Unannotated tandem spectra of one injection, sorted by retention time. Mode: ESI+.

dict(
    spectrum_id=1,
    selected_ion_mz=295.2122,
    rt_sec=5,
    x=[234.8849,253.1415,126.0569,118.9330,84.0757],
    height=[1000,566,400,129,109]
)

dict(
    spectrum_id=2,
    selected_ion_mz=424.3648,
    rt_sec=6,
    x=[424.3696,239.1474,214.0152,407.3306,301.9445,215.9906,407.3529,89.0582,127.0870,256.9661,154.9328,133.0856,177.1158,88.1130],
    height=[1000,871,412,312,147,124,114,106,95,90,70,65,37,26]
)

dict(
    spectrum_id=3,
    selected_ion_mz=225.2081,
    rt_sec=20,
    x=[102.1268,225.2077,207.0472,179.0514,151.0536,151.0333,183.1213,88.1146,166.0486,150.0234,141.0645,165.1000,135.0466,183.1375,165.0646,84.0842,123.0636,107.0511,60.0909,208.0936,93.0717,197.1005,179.1087,166.0739,105.0323],
    height=[1000,827,778,478,451,351,193,182,158,125,121,105,95,83,79,75,68,63,63,59,39,29,27,26,21]
)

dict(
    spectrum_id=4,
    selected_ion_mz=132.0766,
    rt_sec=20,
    x=[90.0509,86.0923,86.0589,68.0452,87.0509,72.0522,90.0832],
    height=[1000,324,130,115,98,89,33]
)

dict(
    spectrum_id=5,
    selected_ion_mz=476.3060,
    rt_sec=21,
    x=[459.2806,296.0650,294.8655,459.2989,112.8960,193.9978],
    height=[1000,803,267,250,248,108]
)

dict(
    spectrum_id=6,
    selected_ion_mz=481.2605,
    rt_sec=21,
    x=[136.9401,218.9430,316.9211,300.9471,481.2592,234.9154,382.9519,398.9258,284.9713,202.9679,316.9855,152.9749],
    height=[1000,829,698,643,194,188,149,115,86,67,24,21]
)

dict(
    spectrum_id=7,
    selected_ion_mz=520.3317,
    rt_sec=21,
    x=[520.3267,356.0457,192.0447,356.0702,503.2997,177.1175,258.0238,192.0318,133.0872,176.0730],
    height=[1000,584,317,254,242,215,173,112,62,36]
)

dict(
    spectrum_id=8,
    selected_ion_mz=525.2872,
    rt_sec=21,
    x=[278.9000,360.9593,525.2828,442.9017,262.9258,284.9704,114.8940,426.7614,361.0093,344.9890,260.9329,278.9565,426.9349,120.9680,270.8246,345.0263,218.9430,112.8969,136.9395,300.9514,292.8791,443.0009,150.9774,138.9388,360.9022,196.9034,345.0459,202.9735,443.0183,276.8991,166.9515,279.0534,98.9143,360.9170],
    height=[1000,840,821,728,527,488,434,423,407,312,301,249,231,215,215,173,165,158,131,129,128,118,114,110,106,105,104,102,98,93,93,62,56,53]
)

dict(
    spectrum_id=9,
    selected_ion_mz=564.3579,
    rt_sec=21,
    x=[301.9454,466.7809,399.9398,300.9480,465.9575,481.9312,564.3607,218.9411,136.9388,294.8671,383.9520,292.8763,316.9260,547.3522,137.9393,219.9494,317.9239,112.8944,285.9722,399.9066,308.8570,302.9325,300.9802,465.9328,465.9885,546.2183,236.0159,234.9243,318.9064,316.9334,114.8960,202.9682,547.3288],
    height=[1000,772,572,518,515,482,446,430,430,368,350,336,282,251,220,212,207,184,181,143,126,124,124,116,116,83,82,82,64,64,57,51,42]
)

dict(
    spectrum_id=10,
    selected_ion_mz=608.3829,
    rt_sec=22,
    x=[526.2416,554.8717,591.1465,525.9320,444.7389,136.9358,526.7464,292.8960,510.2500,510.2819,218.9409,316.9141,332.8980,244.7822,208.0091],
    height=[1000,342,283,267,245,238,200,199,197,197,86,78,53,45,42]
)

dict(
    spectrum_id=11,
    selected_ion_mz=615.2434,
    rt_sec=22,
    x=[615.2518,555.0656,236.9170,136.9416,450.9762,114.8929,112.8936,218.9430,270.8256,238.9153,234.9158,524.2082,517.0132,517.0459,515.8687,316.9158,307.0118,450.8198,292.8857,416.8653,597.2103,597.2517,318.9165,532.8768,294.8704,292.9974,516.9865,286.9593,286.9791,292.8710,516.8492,334.9018,300.9503,287.1382,276.9084,267.1065],
    height=[1000,575,438,417,346,320,303,301,268,252,250,249,247,247,247,242,238,231,226,222,199,199,194,188,186,186,185,184,184,182,154,149,141,138,136,133]
)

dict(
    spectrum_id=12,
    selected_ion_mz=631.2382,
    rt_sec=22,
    x=[631.2293,294.8762,532.8119,450.9976,466.9475,532.9918,532.8702,302.9485,138.9360,334.8935,299.1381,112.8942,136.9400,284.9753,236.9151,369.0385,270.8295,114.8943,292.8733,286.9729,450.8177,368.8618,234.9176,202.9658,548.9741,220.9348,218.9406,369.0114,466.9687,548.9464,532.9647,292.8916,450.9740,392.8325,366.9828,336.8938],
    height=[1000,661,599,430,420,409,390,376,311,300,292,276,267,265,260,243,232,231,231,229,197,195,194,165,158,151,150,130,128,119,117,116,108,100,97,93]
)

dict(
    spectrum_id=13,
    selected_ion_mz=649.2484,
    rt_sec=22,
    x=[114.8938,551.1915,649.2502,136.9361,588.9797,550.7874,289.0631,294.8709,550.9941,218.9488,371.0245,234.9225,484.9185,468.9676,296.8757,453.0521,392.9514,371.1020,551.0631,469.0822,207.0132,289.0859,138.9403,490.9763,468.7934,387.0868,316.9083,112.8934,220.9420,550.7551,512.8517,452.9785,310.8483,292.8730,270.8239],
    height=[1000,873,829,769,677,600,593,559,491,481,448,427,409,403,400,396,368,358,327,302,267,237,219,206,201,183,165,148,138,109,105,99,82,80,76]
)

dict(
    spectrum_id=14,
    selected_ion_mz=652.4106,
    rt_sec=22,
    x=[292.8739,554.8597,456.8867,472.8544,414.9181,276.9048,112.8946,308.8495,300.9414,218.9444,234.9187,307.0044,570.8465,316.9174,136.9448,496.8860,374.0170,317.9167,308.0154,332.9019,646.7482,136.9350,398.9264,294.8619],
    height=[1000,857,713,491,330,249,210,197,194,184,172,153,134,122,117,111,96,89,66,45,32,29,25,21]
)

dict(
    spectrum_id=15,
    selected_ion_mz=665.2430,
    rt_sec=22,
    x=[566.9354,566.7371,136.9418,485.0901,469.1059,567.0123,567.0833,316.9151,387.0909,294.8722,468.9475,320.9210,218.9503,138.9375,302.9374,292.8739,605.2498,315.1269,312.8385,234.9197,291.0438,491.8383,112.8947,371.0490,605.2336,238.9173,566.9680,307.0167,318.9183,566.8430,501.1440,120.9643,342.9439,140.9397],
    height=[1000,750,664,617,606,583,583,561,551,541,455,439,414,330,304,269,258,248,248,241,239,233,223,202,172,162,125,123,94,83,78,77,65,42]
)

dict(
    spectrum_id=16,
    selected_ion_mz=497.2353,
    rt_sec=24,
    x=[316.9203,136.9406,218.9430,234.9168,398.9243,300.9471,497.2391,332.8960,414.8990,398.9936],
    height=[1000,949,614,454,287,279,231,157,58,21]
)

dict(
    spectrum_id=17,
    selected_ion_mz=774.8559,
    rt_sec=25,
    x=[774.8511,316.9171,676.8819,578.8860,594.8918,218.9396,594.8746,136.9382,496.9093,578.8113,480.9220,234.9146,300.9307,414.9109,332.8941,218.9522],
    height=[1000,600,344,283,269,207,179,172,126,106,97,90,77,60,54,44]
)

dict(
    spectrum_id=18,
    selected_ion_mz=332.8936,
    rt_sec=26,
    x=[136.9410,234.9177,332.8953],
    height=[1000,917,605]
)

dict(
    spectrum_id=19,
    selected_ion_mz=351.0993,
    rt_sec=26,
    x=[351.0973,112.8986,252.9162,268.9964,186.9919,104.9926,269.1191],
    height=[1000,159,158,123,68,51,41]
)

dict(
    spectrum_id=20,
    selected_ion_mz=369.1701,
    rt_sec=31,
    x=[105.0705,236.9271],
    height=[1000,751]
)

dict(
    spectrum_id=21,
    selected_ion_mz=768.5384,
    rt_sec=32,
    x=[376.2598,393.2868,768.5394,751.5134],
    height=[1000,552,163,108]
)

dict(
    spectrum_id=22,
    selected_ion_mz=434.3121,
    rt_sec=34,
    x=[434.3136,417.2204,59.0630,119.0849,120.0880,389.1763,282.1399,283.1477,121.0924,136.0869,135.0783,376.2452,107.0862,83.0511,147.0626],
    height=[1000,337,101,71,56,46,34,34,33,29,24,16,13,7,7]
)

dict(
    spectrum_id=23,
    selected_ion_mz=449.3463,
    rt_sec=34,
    x=[449.3477,376.2478,74.0987,432.1740],
    height=[1000,120,67,64]
)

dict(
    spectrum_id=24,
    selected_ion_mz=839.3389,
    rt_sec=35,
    x=[453.1689,463.3649,464.3682,425.1381,839.3375],
    height=[1000,491,373,235,142]
)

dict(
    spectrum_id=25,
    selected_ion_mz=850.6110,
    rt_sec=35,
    x=[475.3648,790.4737,376.2609,474.2303,475.2268,414.2087,415.2208],
    height=[1000,115,113,68,54,43,39]
)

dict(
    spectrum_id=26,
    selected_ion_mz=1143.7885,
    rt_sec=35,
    x=[393.2878,376.2605,768.5402,751.5145,1143.7957],
    height=[1000,720,674,288,165]
)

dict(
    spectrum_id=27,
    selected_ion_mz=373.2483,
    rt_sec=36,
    x=[286.1461,88.1143,373.2520,201.0578,59.0640,178.0349,177.0842],
    height=[1000,593,401,310,168,117,29]
)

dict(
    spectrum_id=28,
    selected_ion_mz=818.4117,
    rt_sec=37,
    x=[415.2118,432.2407,818.4197,387.1807,119.0858,404.2116,281.1401,329.1590,135.0800,404.1973,267.1194],
    height=[1000,534,423,274,71,58,53,41,37,35,30]
)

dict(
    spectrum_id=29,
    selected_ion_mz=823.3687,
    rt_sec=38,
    x=[437.1948,823.3750,409.1624,763.2537],
    height=[1000,253,208,28]
)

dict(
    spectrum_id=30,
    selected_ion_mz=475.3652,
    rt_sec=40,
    x=[475.3638,376.2595,100.1135,302.1850,415.2074,416.2138,59.0628],
    height=[1000,606,55,28,17,16,15]
)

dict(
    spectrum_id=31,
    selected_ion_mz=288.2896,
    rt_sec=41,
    x=[253.2169,288.2906,271.2284,235.2074,217.1936,85.1049,203.0672,81.0706,149.0555,225.2198,207.2112,175.1428,133.1048,155.1090,147.1164,137.0456,135.1209,57.0797,123.1138,109.1021,155.1432,85.0711,151.1158,57.0715,111.1185],
    height=[1000,859,331,105,93,74,66,45,41,39,38,35,35,33,32,31,31,30,30,28,25,25,25,23,21]
)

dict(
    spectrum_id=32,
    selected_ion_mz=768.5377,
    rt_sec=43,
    x=[376.2622,393.2886,768.5353,454.1700,453.1735,751.5142,751.4944,392.2692],
    height=[1000,651,426,142,117,108,75,59]
)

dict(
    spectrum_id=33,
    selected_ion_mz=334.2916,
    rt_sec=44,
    x=[334.2957,242.2486,149.0599,251.1832,150.0617,286.2812,281.2479,317.1267,317.2348,299.2257,147.1195,151.0662,151.0560,316.2853,77.0424,100.1133],
    height=[1000,131,83,45,38,36,35,30,30,22,20,17,16,15,15,8]
)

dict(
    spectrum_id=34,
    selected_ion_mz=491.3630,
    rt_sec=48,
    x=[491.3583,392.2496,431.3174,374.2437,308.1964,431.1551,368.9218,100.1155,308.2185,374.2217,83.0900,57.0744,473.3746],
    height=[1000,469,143,143,92,52,39,30,26,19,14,11,11]
)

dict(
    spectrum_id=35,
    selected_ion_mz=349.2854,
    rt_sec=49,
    x=[349.2851,276.1994,314.9234,98.9847,244.9974,123.1255,169.0840,258.1767,331.9366,191.0690,81.0716],
    height=[1000,442,250,115,70,62,58,54,41,31,20]
)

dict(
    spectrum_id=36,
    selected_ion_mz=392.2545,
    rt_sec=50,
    x=[392.2518,308.1968,374.2454,271.9399,207.1031,332.0421,149.0276,224.1387,331.9893,332.0024,150.0200,149.0172,271.9564,57.0777,229.9300,150.0381],
    height=[1000,394,260,183,161,107,75,50,46,46,41,34,28,19,13,10]
)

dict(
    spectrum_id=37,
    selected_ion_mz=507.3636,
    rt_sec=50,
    x=[507.3648,339.2609],
    height=[1000,55]
)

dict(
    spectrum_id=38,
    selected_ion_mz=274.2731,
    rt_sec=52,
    x=[167.9934,274.2746,212.2357,107.0497],
    height=[1000,367,251,66]
)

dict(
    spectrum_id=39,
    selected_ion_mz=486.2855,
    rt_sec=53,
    x=[486.2888,469.3719,433.3560,100.1118,88.1118],
    height=[1000,412,158,76,18]
)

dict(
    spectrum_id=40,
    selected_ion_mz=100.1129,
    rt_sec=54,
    x=[55.0574,83.0875,100.1147,53.0438,53.0403],
    height=[1000,898,898,68,31]
)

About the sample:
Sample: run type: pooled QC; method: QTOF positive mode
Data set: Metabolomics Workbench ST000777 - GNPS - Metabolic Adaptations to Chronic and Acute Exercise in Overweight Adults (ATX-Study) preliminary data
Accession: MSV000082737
